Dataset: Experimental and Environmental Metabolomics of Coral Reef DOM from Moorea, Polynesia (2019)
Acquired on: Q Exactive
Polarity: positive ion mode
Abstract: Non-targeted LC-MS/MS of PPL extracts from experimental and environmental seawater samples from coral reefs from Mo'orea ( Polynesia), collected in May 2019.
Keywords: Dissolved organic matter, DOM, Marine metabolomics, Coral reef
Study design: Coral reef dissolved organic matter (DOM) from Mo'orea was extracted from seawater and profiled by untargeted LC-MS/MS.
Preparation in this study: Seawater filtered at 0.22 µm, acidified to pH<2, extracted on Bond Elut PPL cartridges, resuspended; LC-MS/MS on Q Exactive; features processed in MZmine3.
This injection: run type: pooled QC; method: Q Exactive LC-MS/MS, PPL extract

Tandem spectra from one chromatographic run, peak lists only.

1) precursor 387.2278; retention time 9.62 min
• m/z:268.097 | intensity:999
• m/z:286.108 | intensity:679
• m/z:314.139 | intensity:162

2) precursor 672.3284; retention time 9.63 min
• m/z:268.097 | intensity:999
• m/z:286.108 | intensity:600
• m/z:314.139 | intensity:479

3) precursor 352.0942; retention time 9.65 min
• m/z:98.984 | intensity:999
• m/z:352.095 | intensity:175

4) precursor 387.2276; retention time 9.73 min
• m/z:268.097 | intensity:999
• m/z:286.108 | intensity:691
• m/z:314.139 | intensity:149
